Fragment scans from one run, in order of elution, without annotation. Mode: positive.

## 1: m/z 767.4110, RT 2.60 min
-----
767.4117 100
749.5931 2
701.1424 4
676.1686 2
602.4472 2
562.7907 4
500.4445 2
498.3510 2
476.5779 2
474.2856 2
446.9041 2
410.0396 4
264.7857 2
190.9286 2
-----

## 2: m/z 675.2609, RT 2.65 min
-----
675.2599 100
619.6434 2
500.7661 2
472.2184 7
471.4090 3
461.2422 3
417.6527 3
347.1834 2
304.7771 3
284.2448 14
175.9087 2
172.0540 2
161.0095 3
88.0916 2
-----

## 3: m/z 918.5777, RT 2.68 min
-----
638.2978 3
637.5009 4
637.3049 100
581.2446 12
282.2757 13
-----

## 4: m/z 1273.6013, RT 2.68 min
-----
1181.2922 14
1149.2136 7
1108.7412 10
1075.2207 9
748.9544 10
724.0225 9
653.7728 7
639.4307 9
637.4115 9
637.3029 100
581.6916 7
579.3781 9
432.9801 7
310.3080 12
-----

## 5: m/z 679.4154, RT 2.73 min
-----
679.4102 100
667.6223 1
638.2988 10
582.2027 2
552.8137 1
548.9981 3
518.7272 1
473.3342 2
462.4140 2
416.2560 1
402.4940 2
335.2892 2
330.3838 2
214.8008 1
-----

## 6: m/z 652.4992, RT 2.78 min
-----
445.8161 4
353.3960 3
353.3077 7
312.3189 3
310.2823 5
309.2803 100
265.2590 4
263.2334 3
221.1251 5
177.1061 11
89.0598 13
-----

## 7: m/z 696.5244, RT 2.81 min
-----
696.5143 12
688.8095 6
551.6395 5
547.4150 5
512.8113 8
327.1997 5
309.2777 100
172.8523 7
135.1232 7
133.0880 6
89.0929 8
89.0599 33
62.0867 4
60.0581 17
-----

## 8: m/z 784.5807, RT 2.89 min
-----
767.5836 19
765.1811 10
753.4351 9
696.6139 20
392.1482 24
339.1602 11
310.2608 11
309.2815 100
302.8149 16
225.1778 9
133.0810 20
89.0576 24
57.0776 27
57.0656 31
-----

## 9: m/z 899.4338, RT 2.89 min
-----
853.5384 45
790.4925 100
659.0305 44
657.4959 56
535.2125 75
432.8680 62
425.9345 35
415.2849 34
269.1411 73
229.2907 50
228.8243 38
190.9848 34
92.1261 41
57.0735 41
-----

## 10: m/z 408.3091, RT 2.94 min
-----
334.0236 16
266.1690 16
250.1797 23
178.1161 7
164.1514 6
164.1012 20
122.0592 23
109.0540 9
108.0421 12
95.0377 19
94.0253 33
81.0586 11
81.0195 100
71.0854 16
-----

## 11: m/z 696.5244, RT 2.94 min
-----
618.8704 6
548.8033 7
445.3942 12
382.8551 12
382.3640 6
311.8207 6
309.2802 100
309.2266 5
288.2634 5
229.7784 4
133.1165 7
133.0840 18
125.1301 9
60.0801 5
-----

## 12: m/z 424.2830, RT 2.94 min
-----
405.8449 16
367.0239 14
323.8180 15
263.3015 31
183.1205 29
180.0716 100
148.1496 13
131.1059 17
109.9981 29
101.9691 13
96.9918 67
89.0649 22
83.1106 23
83.0850 71
-----

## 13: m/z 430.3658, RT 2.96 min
-----
411.7023 7
384.4334 7
370.7973 8
356.1560 7
354.2406 7
311.2939 42
308.0749 11
307.2891 8
275.2171 7
164.9401 7
154.1372 11
84.0890 8
79.0609 9
45.0438 100
-----

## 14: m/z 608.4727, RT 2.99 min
-----
591.4730 4
327.1989 3
310.2859 13
309.2801 100
247.2260 5
216.9157 5
151.1485 7
133.0844 8
89.0586 11
-----

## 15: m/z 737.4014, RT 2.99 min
-----
720.0107 21
717.4032 69
669.3604 100
652.9225 19
649.0442 24
556.8873 19
518.0740 22
451.3888 19
435.0005 26
351.3146 25
351.2825 30
307.2675 86
266.0213 23
115.0756 24
-----

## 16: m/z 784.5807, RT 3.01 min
-----
767.7085 5
767.5469 13
729.3664 8
723.5826 4
655.5916 6
566.6736 5
562.8386 15
328.7361 4
314.2557 4
309.2778 100
265.1643 8
260.2999 5
133.1280 7
133.0826 16
-----

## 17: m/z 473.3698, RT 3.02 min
-----
421.2325 40
361.1381 39
359.1976 36
341.8624 39
317.8298 46
288.9084 45
285.1687 48
237.0852 38
232.9230 54
179.9397 43
177.2070 43
172.1114 100
135.0093 39
53.9032 54
-----

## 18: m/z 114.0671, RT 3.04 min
-----
107.4122 5
74.1738 5
72.1317 7
70.1203 17
62.6405 5
44.1282 10
44.0486 100
42.5687 5
42.3290 6
-----

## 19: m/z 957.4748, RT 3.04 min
-----
957.4684 100
902.9935 15
871.3456 8
737.3151 7
710.3314 6
568.4517 6
465.3832 17
414.1960 6
407.1582 28
404.1688 11
317.6664 7
263.3110 7
145.8507 7
77.9780 7
-----

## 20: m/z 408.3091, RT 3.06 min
-----
369.9023 20
253.1339 19
250.1788 100
209.9897 19
206.1545 20
178.1139 18
164.1124 31
150.0831 21
136.0743 42
108.0464 17
95.0327 25
94.0271 64
89.0572 38
81.0196 74
-----

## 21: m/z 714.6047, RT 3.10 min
-----
679.5649 55
579.5191 13
428.2973 7
427.3223 100
426.3265 15
370.1987 8
368.2926 11
367.3055 11
327.2950 25
171.1064 6
157.0668 7
156.0582 6
143.0162 14
71.0812 11
-----

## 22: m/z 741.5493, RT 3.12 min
-----
724.5618 34
670.6331 20
664.4506 15
484.8650 15
367.2944 21
311.2881 23
310.3466 16
310.2749 53
309.2776 100
226.9565 55
172.8692 24
89.0598 99
45.0522 17
45.0383 17
-----

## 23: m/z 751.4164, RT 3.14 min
-----
751.4196 100
716.9124 4
691.2841 7
657.9355 5
636.0489 5
559.8447 5
417.1349 4
413.6968 4
368.7126 4
350.8153 10
341.0445 8
275.1954 8
57.0696 19
42.0636 4
-----

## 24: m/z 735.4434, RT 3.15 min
-----
735.4500 100
722.1531 6
721.9975 11
707.8685 5
603.0669 6
593.6387 5
504.8944 16
479.6567 4
453.0854 5
398.9158 7
398.8742 8
303.1236 5
254.7821 15
220.1456 5
-----

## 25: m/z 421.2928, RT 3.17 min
-----
421.2979 100
357.1975 11
298.2172 18
256.8175 11
232.8725 20
226.9536 15
222.2220 10
203.1926 9
168.8137 15
117.0544 32
95.0870 25
90.9798 16
80.9497 9
74.9865 10
-----

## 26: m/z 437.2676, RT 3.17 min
-----
373.7233 40
363.3138 50
363.2178 100
245.9257 40
235.2890 65
180.9360 38
132.0426 43
131.8315 40
126.0709 35
86.1132 44
83.0230 40
78.9754 34
69.0713 54
-----

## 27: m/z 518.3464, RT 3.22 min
-----
518.3399 100
458.3253 34
415.7296 4
313.2685 3
307.2570 7
236.0898 47
199.0902 5
172.0977 2
125.1108 4
125.0916 6
121.0976 3
120.0669 5
120.0393 20
118.9659 4
-----

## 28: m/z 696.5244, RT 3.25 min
-----
696.5284 5
679.4792 4
437.2256 5
435.9829 4
428.3981 3
413.1674 4
375.8980 4
310.2948 3
309.2776 100
139.1569 4
133.0907 13
117.0877 12
99.0549 4
89.0593 13
-----

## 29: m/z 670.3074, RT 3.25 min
-----
653.3835 16
653.2832 93
610.0857 14
597.2080 100
594.4371 12
569.2191 24
503.3397 12
463.1937 21
384.9662 20
343.2020 14
244.8477 15
99.0315 23
89.0633 45
67.9885 15
-----

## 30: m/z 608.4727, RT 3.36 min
-----
414.8751 4
414.8107 12
353.7849 4
310.2667 3
309.2748 100
297.2317 3
177.1032 3
173.1300 11
133.0822 10
121.1239 4
121.0995 11
89.0764 3
89.0567 10
45.0338 12
-----

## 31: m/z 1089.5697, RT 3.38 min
-----
1089.5607 100
1017.8754 6
941.0798 7
839.1586 8
768.6826 11
738.8897 8
629.4040 8
559.1110 16
491.5156 9
356.1702 24
347.1831 7
347.1411 9
259.9102 7
226.1588 7
-----

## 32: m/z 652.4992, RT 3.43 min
-----
635.4631 8
631.5529 5
607.0596 3
604.6219 4
357.4362 6
335.2924 14
313.8658 7
311.3095 3
310.2938 11
309.2768 100
193.7881 6
133.1004 4
89.0610 10
-----

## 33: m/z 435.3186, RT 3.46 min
-----
421.9483 9
421.3749 12
371.0963 8
363.2812 10
343.8837 9
340.9081 8
247.7485 10
229.0207 10
173.2151 10
134.8291 10
102.0113 14
94.0262 26
64.9850 11
45.0451 100
-----

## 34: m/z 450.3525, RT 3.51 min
-----
431.0470 5
422.3502 4
354.9864 4
350.2296 4
283.9547 5
193.2079 4
186.9418 4
183.1580 4
121.0291 9
60.0822 80
60.0543 12
59.0599 100
45.9460 5
43.0543 5
-----

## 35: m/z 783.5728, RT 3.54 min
-----
721.8453 7
549.1628 5
485.0198 5
480.3886 6
475.7987 13
441.2879 5
413.2658 28
394.3047 22
393.2969 100
389.1866 7
351.1112 5
349.2334 6
235.9311 5
200.9063 5
-----

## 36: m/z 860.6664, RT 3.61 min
-----
860.6573 100
843.6247 22
770.7842 14
657.8661 9
433.5066 9
344.0010 10
177.1348 13
177.1105 25
161.1108 9
133.0847 37
101.0628 10
89.0557 19
57.0683 13
45.0299 15
-----

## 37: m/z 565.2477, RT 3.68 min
-----
565.2556 44
559.0298 32
530.8804 34
509.1984 100
459.8177 19
453.1222 59
424.9253 19
397.0565 38
279.1113 39
243.1931 20
241.0666 19
239.0477 25
223.0479 25
215.1619 21
-----

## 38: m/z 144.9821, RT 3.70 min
-----
121.9370 5
103.9564 14
66.9125 5
62.9683 5
62.9285 100
46.9403 6
-----

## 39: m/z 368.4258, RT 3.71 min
-----
368.4211 100
343.6813 5
326.0896 9
296.1441 7
284.9818 6
268.1598 6
240.0314 6
215.0788 5
214.1325 13
186.1493 5
184.8037 7
176.1688 6
88.9777 6
83.9625 5
-----

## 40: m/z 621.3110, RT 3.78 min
-----
621.3141 93
565.2440 21
510.1862 8
509.1812 100
453.1219 28
433.1536 18
339.2451 8
335.1766 12
271.2020 30
243.1737 19
223.0518 24
215.1535 10
213.1560 11
159.0793 13
-----

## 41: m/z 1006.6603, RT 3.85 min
-----
1006.6609 100
821.4449 62
803.4306 13
766.3799 15
765.3765 98
747.3692 28
731.4073 15
711.4304 14
709.3229 99
691.3115 20
653.2546 47
635.2495 14
599.3171 33
543.2620 15
-----

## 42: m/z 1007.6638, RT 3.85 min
-----
1007.6594 100
822.4451 45
804.4377 25
766.3926 70
765.3753 51
748.3770 28
731.4066 26
710.3273 62
709.3227 78
654.2540 32
653.2537 40
635.2462 24
600.3240 27
599.3143 36
-----

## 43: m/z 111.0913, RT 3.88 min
-----
111.0881 57
96.0665 100
93.9489 13
-----

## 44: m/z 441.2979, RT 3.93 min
-----
441.3002 100
380.2603 8
354.0671 8
319.7585 10
301.2962 10
288.2146 8
285.1659 7
214.8178 8
165.9746 10
158.2011 8
122.8861 7
102.8879 8
71.1058 8
71.0859 13
-----

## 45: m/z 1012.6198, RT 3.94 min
-----
1012.6212 100
1005.7872 4
939.5458 5
921.6039 5
883.1788 5
806.0389 8
781.4256 6
717.4417 4
598.3242 3
593.3256 5
476.6536 4
324.7908 3
278.2829 5
132.9451 6
-----

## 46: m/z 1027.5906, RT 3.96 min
-----
1027.5822 100
1025.7534 12
1008.1735 14
981.2360 7
913.0557 11
822.7273 11
702.9886 8
525.7128 9
442.3354 13
356.6928 11
352.9003 9
233.1072 7
164.1077 9
63.0138 11
-----

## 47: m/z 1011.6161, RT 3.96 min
-----
1011.6061 100
996.4149 7
867.0861 5
857.0175 7
546.3102 6
541.9139 6
481.2274 10
383.2562 10
383.2061 7
316.9805 5
278.1379 6
254.7411 5
173.9532 5
45.0317 15
-----

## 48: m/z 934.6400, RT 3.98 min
-----
934.6387 46
805.4844 11
787.4728 11
749.4229 100
731.4208 58
693.3585 91
675.3470 21
637.3005 65
619.2827 21
583.3649 19
581.2369 36
527.2999 65
471.2371 36
415.1732 15
-----

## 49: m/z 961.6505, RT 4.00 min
-----
961.6585 100
682.9333 10
613.9481 9
603.8126 20
574.7858 10
503.7996 8
497.5838 9
389.4102 16
316.1835 9
282.8530 9
172.7850 10
146.1093 9
45.0517 10
45.0238 16
-----

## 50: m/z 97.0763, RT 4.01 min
-----
81.3194 15
57.9298 15
56.0495 100
53.1841 13
46.8969 13
40.0833 10
-----

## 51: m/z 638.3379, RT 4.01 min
-----
621.3073 81
565.2558 79
509.7164 22
509.1771 25
395.8174 18
376.2595 21
351.2732 24
335.1693 16
279.1152 53
271.2065 41
241.2000 57
221.0565 17
213.1574 17
58.0386 100
-----

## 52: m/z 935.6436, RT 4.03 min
-----
750.4275 100
732.3977 24
694.3618 56
693.3612 35
675.3428 30
638.2881 44
637.3042 22
619.3128 19
583.3593 15
563.2315 18
528.2959 24
527.2951 28
471.2337 16
415.1786 18
-----

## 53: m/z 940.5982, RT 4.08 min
-----
940.6033 100
935.2195 5
931.3240 6
886.5774 11
802.7462 7
727.0712 5
701.4952 5
671.5766 5
631.3291 5
602.6168 5
155.0655 9
148.0754 5
67.0436 5
41.0646 5
-----

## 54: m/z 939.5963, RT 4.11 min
-----
939.5988 100
686.4548 5
677.7845 9
672.4954 22
583.8840 16
570.0312 5
440.3271 5
315.0407 7
311.7862 5
276.1671 5
175.8261 6
87.0808 9
71.9080 5
61.9696 6
-----

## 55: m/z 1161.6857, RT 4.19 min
-----
1085.5695 73
1042.1211 82
959.3858 60
919.4029 73
844.3668 60
811.3469 64
810.4491 98
420.3841 65
340.9496 87
234.8200 100
226.2646 60
174.0461 61
155.1096 71
119.0519 100
-----

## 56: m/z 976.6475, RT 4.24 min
-----
976.6567 100
899.6183 29
791.4307 16
735.5666 11
735.3839 32
722.4016 17
679.3502 12
679.2865 19
623.3920 13
623.2526 53
563.2023 12
561.0413 9
413.0158 9
310.1737 9
-----

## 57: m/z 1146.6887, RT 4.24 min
-----
1146.6949 100
1111.0114 37
1051.1708 8
1018.1741 8
1013.9449 21
990.6316 9
975.2968 13
966.0816 13
624.2123 8
513.2477 23
389.4313 9
280.7889 8
262.9837 9
120.0123 7
-----

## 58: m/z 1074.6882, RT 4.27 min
-----
1074.6830 100
889.4612 14
876.2719 16
833.4241 30
832.4313 13
822.0935 30
778.3844 20
777.3381 19
721.2641 21
686.3493 13
676.3368 33
668.3299 21
667.3300 15
490.8829 13
-----

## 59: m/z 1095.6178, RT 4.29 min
-----
1095.6162 100
1084.2242 11
1049.9457 10
858.3626 10
854.7297 12
849.0449 12
824.7371 11
704.7704 12
648.9500 12
525.2674 11
519.3162 22
465.9783 17
431.8510 34
228.0031 16
-----

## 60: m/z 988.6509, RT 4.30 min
-----
988.6512 64
804.4086 9
747.3850 25
691.3077 30
664.4705 16
637.3832 56
637.1674 12
635.2439 100
619.2711 14
582.3295 15
581.2907 9
487.2077 16
470.1741 22
469.1752 22
-----

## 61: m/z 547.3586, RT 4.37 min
-----
494.7939 13
479.3681 100
460.6878 8
458.3270 20
395.3259 14
382.2977 18
276.7188 16
229.0819 8
188.1138 39
174.1014 30
132.0852 17
75.0539 7
75.0285 11
43.9932 8
-----

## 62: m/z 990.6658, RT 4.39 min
-----
990.6619 100
964.6838 5
847.5662 6
805.4472 9
749.3776 17
731.4158 6
694.3225 7
693.3297 36
675.3284 6
638.2447 8
637.2629 96
583.3260 32
527.2645 18
471.1948 47
-----

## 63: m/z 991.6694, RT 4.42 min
-----
991.6686 100
750.3846 15
694.3257 34
693.3237 10
639.3954 12
638.2657 31
637.2665 63
636.3234 9
584.3320 12
583.3158 17
528.2664 10
527.2639 21
472.2169 18
471.2075 46
-----

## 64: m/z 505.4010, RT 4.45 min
-----
454.9106 4
454.8480 4
433.3759 5
338.7897 4
285.8947 4
254.2859 10
250.9414 5
202.7586 4
161.8275 7
156.9821 4
128.9842 4
59.0836 20
59.0608 100
43.0157 7
-----

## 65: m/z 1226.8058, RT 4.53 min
-----
1173.8047 13
1173.7015 11
1163.7863 20
1118.1678 11
1095.2755 18
1061.6107 11
1012.2819 23
1006.5681 15
895.5419 33
841.4986 29
837.3591 13
743.3483 18
416.9865 11
259.1701 100
-----

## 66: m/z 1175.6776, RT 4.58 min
-----
1175.6797 100
989.9274 3
979.4188 2
943.0718 2
763.7043 2
651.9102 3
584.9670 3
536.1675 2
514.6541 3
485.8112 3
378.7058 3
296.2110 8
146.1149 2
102.9226 2
-----

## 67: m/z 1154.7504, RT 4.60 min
-----
1154.7472 100
951.5657 10
914.5104 10
913.5828 10
913.4299 9
857.4207 7
857.2364 10
692.3310 8
279.1359 9
260.1761 6
219.1154 10
219.0894 11
97.0188 23
57.0654 21
-----

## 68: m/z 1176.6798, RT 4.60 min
-----
1176.6908 100
1163.4740 5
1098.1185 9
974.1406 5
708.2529 11
703.0948 5
659.3522 11
575.9446 5
558.1035 6
549.1078 5
405.3359 5
366.1330 5
113.1161 5
112.0560 5
-----

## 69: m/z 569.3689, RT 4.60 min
-----
569.3759 100
566.7406 6
564.9134 6
532.4083 48
478.5473 7
469.3947 6
336.8059 12
323.2192 10
239.0397 7
209.1248 6
209.0906 6
133.0791 23
130.9946 7
59.0596 12
-----

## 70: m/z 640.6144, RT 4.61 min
-----
640.6068 100
546.0922 8
392.9686 5
329.2883 8
327.1922 9
302.2057 13
289.7242 6
241.8866 5
235.8693 6
207.1848 6
89.0566 14
62.0007 5
45.0390 5
43.9965 5
-----

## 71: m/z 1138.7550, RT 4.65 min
-----
1138.7566 100
1093.5530 3
897.4771 8
842.4261 3
841.4140 11
787.4699 4
785.4465 3
785.3593 14
731.3983 8
729.2808 7
675.4236 3
675.3425 13
619.2758 8
563.2271 6
-----

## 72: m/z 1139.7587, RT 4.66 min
-----
1139.7587 100
954.5601 10
898.4796 7
897.4744 9
841.4106 10
787.4723 11
785.3491 15
731.4187 9
730.2968 6
729.2909 9
675.3589 16
620.2717 5
619.2885 23
563.2375 10
-----

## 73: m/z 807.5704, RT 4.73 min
-----
807.5685 43
705.2809 3
185.0750 18
184.0735 100
104.1012 4
86.0968 8
-----

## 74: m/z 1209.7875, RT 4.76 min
-----
1153.7317 80
1101.2993 31
1005.5646 32
948.8970 29
896.5336 44
894.4556 50
784.4623 52
783.4059 30
749.4286 36
676.3647 39
471.2376 30
257.1596 100
219.1790 42
201.0935 40
-----

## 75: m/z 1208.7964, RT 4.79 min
-----
1191.2607 30
1140.6057 22
1061.6345 32
1005.5557 71
949.5118 66
896.5813 22
894.4457 29
893.4469 47
837.3742 58
783.4363 45
727.3795 55
259.1682 54
257.1522 100
201.0771 32
-----

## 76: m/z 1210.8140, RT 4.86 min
-----
1175.7706 15
1120.7543 5
1119.7123 26
1063.6431 35
1007.5781 30
989.5738 6
951.5227 11
895.5073 7
895.4504 11
839.3861 10
785.4561 7
783.3332 8
729.3948 6
259.1693 100
-----

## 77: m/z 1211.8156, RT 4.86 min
-----
1176.7831 5
1120.7113 11
1064.6569 16
1063.6483 8
1008.6016 11
1007.5853 12
952.5176 8
951.5359 8
898.5806 5
897.5757 6
895.4453 7
786.4631 5
260.1670 17
259.1696 100
-----

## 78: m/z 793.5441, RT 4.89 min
-----
735.1507 7
726.5643 8
725.6840 8
725.5562 100
666.4810 30
542.4852 10
296.0500 4
190.7750 4
184.0701 4
86.0955 11
-----

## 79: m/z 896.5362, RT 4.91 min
-----
896.5394 11
829.5547 14
828.7681 5
828.5479 100
769.4635 12
623.4934 4
86.0962 7
-----

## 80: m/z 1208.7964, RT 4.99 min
-----
1173.7246 9
1117.6887 20
1062.6213 15
1061.6348 23
1023.5892 13
1005.5729 9
967.5004 10
897.5474 12
895.5661 12
841.5128 10
837.3613 11
687.2849 11
260.1702 8
259.1687 100
-----

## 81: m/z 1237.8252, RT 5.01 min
-----
1132.0875 12
980.4618 14
887.0754 9
852.5323 11
779.2007 27
658.5152 11
617.7717 9
566.8248 10
364.8488 9
306.6754 15
295.8383 10
199.1204 10
138.0365 12
45.0446 100
-----

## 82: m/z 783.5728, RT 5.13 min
-----
783.5662 35
185.0723 10
184.0723 100
-----

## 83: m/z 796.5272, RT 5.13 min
-----
796.5230 100
780.5687 3
772.6176 3
738.4545 7
737.6813 3
737.4473 81
728.5690 7
613.4566 11
355.1263 3
190.8334 3
184.0715 4
162.9550 27
147.1187 9
86.1002 6
-----

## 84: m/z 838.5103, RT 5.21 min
-----
838.5140 42
806.5860 5
781.5945 6
781.5390 8
780.7162 6
780.5533 100
779.4573 11
721.4800 16
668.0686 5
597.5010 10
488.9467 5
184.0764 5
157.0471 7
142.9179 6
-----

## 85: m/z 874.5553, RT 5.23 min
-----
874.5522 13
872.7773 8
857.5915 4
830.5168 5
814.5414 4
807.5555 8
806.8071 6
806.5646 100
748.4926 3
747.4858 11
466.8879 4
297.2521 3
233.7827 5
150.1345 5
-----

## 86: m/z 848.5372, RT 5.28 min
-----
848.5334 14
781.6033 12
780.8055 7
780.5462 100
732.9057 4
721.4791 9
642.8094 11
597.4822 5
541.8741 5
162.0526 7
146.9733 4
127.1133 4
86.1136 6
86.0923 14
-----

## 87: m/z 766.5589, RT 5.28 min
-----
625.5135 16
339.2888 6
334.2743 4
184.0721 100
124.9978 3
-----

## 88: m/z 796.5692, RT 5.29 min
-----
796.5700 56
793.2446 5
749.8284 4
737.4419 6
674.6308 3
617.0134 4
604.5068 3
597.5490 3
495.3983 4
492.3611 5
382.3220 3
185.0794 4
184.1695 3
184.0730 100
-----

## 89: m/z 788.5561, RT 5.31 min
-----
788.5595 100
733.9091 5
729.5758 7
729.4797 55
647.4860 8
605.5008 11
603.5360 32
601.8281 5
310.9277 5
186.0706 8
185.0649 14
184.0700 28
146.9840 7
95.0826 13
-----

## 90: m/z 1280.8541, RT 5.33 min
-----
1151.6836 26
1112.1697 28
1095.6454 37
1062.0973 19
1039.5873 100
1007.4838 21
983.5097 24
929.5984 20
927.4596 38
839.3447 31
817.4470 28
729.3511 17
715.8282 18
199.8243 21
-----

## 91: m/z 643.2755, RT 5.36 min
-----
643.2820 100
613.3525 8
598.3238 8
594.3737 22
556.7239 8
552.5162 9
460.2647 10
451.4851 12
323.0314 8
313.3282 8
255.8973 10
254.2698 8
69.0051 8
56.9342 8
-----

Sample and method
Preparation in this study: Urine frozen at -80 C; analysed by Q-TOF LC-MS/MS in positive mode; pooled group samples injected at two volumes.
Study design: Urine metabolomics of patients with minimal change disease and focal segmental glomerulosclerosis compared with healthy controls, to understand glomerular disease pathophysiology. These runs are pooled urine samples per group acquired for MS/MS in positive mode.
Method: Q-TOF LC-MS/MS positive mode
Run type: pooled QC
Project: Metabolomics Workbench ST000329 - GNPS - Minimal change disease and focal segmental sclerosis in urine
Keywords: Metabolomics Workbench, ST000329, Metabolomics
Repository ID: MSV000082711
